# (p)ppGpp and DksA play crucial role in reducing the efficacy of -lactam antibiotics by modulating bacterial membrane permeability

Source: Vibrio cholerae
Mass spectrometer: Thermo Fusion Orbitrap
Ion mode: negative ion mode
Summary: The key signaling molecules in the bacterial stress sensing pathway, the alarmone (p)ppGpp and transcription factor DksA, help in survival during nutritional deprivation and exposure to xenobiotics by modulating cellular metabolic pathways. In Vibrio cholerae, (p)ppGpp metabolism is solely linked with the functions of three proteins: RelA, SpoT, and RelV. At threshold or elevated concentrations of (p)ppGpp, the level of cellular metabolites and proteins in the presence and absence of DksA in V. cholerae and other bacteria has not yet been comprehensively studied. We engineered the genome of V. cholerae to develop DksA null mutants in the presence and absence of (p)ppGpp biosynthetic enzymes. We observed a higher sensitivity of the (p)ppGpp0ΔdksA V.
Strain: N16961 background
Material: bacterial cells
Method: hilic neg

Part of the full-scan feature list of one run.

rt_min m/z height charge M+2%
0.11 305.0822 1.9e4 - -
0.14 220.8533 1.8e4 - -
0.14 158.8466 1.4e4 - -
0.14 186.8835 6.3e3 - -
0.17 218.9598 9.6e3 - -
0.20 213.0557 2.0e4 - -
0.20 166.8365 6.3e3 - -
0.20 161.8423 6.3e3 - -
0.20 492.5885 5.0e3 - -
0.23 770.3045 6.2e3 - -
0.23 526.6621 4.9e3 - -
0.23 464.7476 4.8e3 - -
0.26 222.8504 1.1e4 - -
0.26 160.8436 1.1e4 - -
0.26 184.8864 8.6e3 - -
0.29 217.0031 4.8e4 - -
0.29 176.8433 5.3e3 - -
0.29 416.6587 4.9e3 - -
0.35 590.5658 5.5e3 - -
0.35 724.4547 4.8e3 - -
0.35 378.7968 4.8e3 - -
0.38 155.0016 4.7e4 - -
0.38 70.9459 5.0e3 - -
0.41 285.2713 4.8e3 - -
0.44 448.6200 5.7e3 - -
0.44 136.0402 4.9e3 - -
0.47 116.0351 6.3e3 - -
0.47 548.7090 5.1e3 - -
0.47 175.0012 4.8e3 - -
0.49 165.0223 5.5e3 - -
0.49 498.6619 4.8e3 - -
0.52 108.0215 7.3e3 - -
0.52 581.5140 5.6e3 - -
0.55 164.8364 4.3e4 - -
0.55 414.8507 7.0e3 - -
0.55 280.8197 5.5e3 - -
0.55 232.9248 5.3e3 - -
0.55 72.9429 4.9e3 - -
0.58 212.0751 6.4e3 - -
0.61 770.3040 5.7e3 1 -
0.61 360.8252 5.3e3 - -
0.61 583.5113 5.1e3 - -
0.61 542.7249 5.0e3 - -
0.64 404.9526 5.5e3 - -
0.64 696.4019 5.4e3 - -
0.67 970.1386 6.2e3 - -
0.67 746.3443 5.2e3 - -
0.67 636.4169 5.1e3 - -
0.67 524.5443 4.8e3 - -
0.70 784.2819 6.1e3 - -
0.70 468.7921 5.5e3 - -
0.70 722.4574 5.2e3 - -
0.70 652.5196 5.0e3 - -
0.70 516.6330 5.0e3 - -
0.70 544.7222 4.8e3 - -
0.73 968.1418 4.9e3 - -
0.73 207.1390 4.8e3 - -
0.76 217.0031 3.9e4 - -
0.76 532.6961 6.8e3 - -
0.76 459.0425 6.1e3 - -
0.76 498.6619 5.2e3 - -
0.76 974.1316 5.0e3 - -
0.76 670.4150 4.9e3 - -
0.76 442.7005 4.8e3 - -
0.79 194.9059 1.4e4 - -
0.82 117.9285 3.3e4 - -
0.82 118.9181 1.6e4 - -
0.82 114.9339 1.4e4 - -
0.82 143.9155 1.3e4 - -
0.82 213.8799 1.1e4 - -
0.82 119.0249 4.8e3 - -
0.85 255.8222 2.7e4 - -
0.85 257.8192 2.6e4 - -
0.85 115.9205 2.5e4 - -
0.85 757.4670 2.0e4 - -
0.85 100.9334 1.2e4 - -
0.85 259.8164 7.5e3 - -
0.88 413.1326 5.1e4 - -
0.88 391.1563 4.0e4 - -
0.88 349.1092 3.6e4 - -
0.88 399.1170 3.5e4 - -
0.88 713.5131 2.9e4 - -
0.88 501.3143 2.5e4 - -
0.88 699.4972 2.0e4 - -
0.88 471.2673 1.6e4 - -
0.88 365.2368 1.6e4 - -
0.88 433.2150 1.5e4 - -
0.88 341.1797 1.2e4 - -
0.88 327.1638 6.5e3 - -
0.91 437.1770 5.1e4 - -
0.91 363.1250 4.8e4 - -
0.91 153.8685 4.3e4 - -
0.91 155.8655 3.3e4 - -
0.91 367.2314 2.9e4 - -
0.91 395.1301 2.3e4 - -
0.94 469.2842 4.6e4 - -
0.94 323.1689 4.0e4 - -
0.94 513.3102 2.3e4 - -
0.94 687.4622 1.3e4 - -
0.97 731.4869 5.5e4 - -
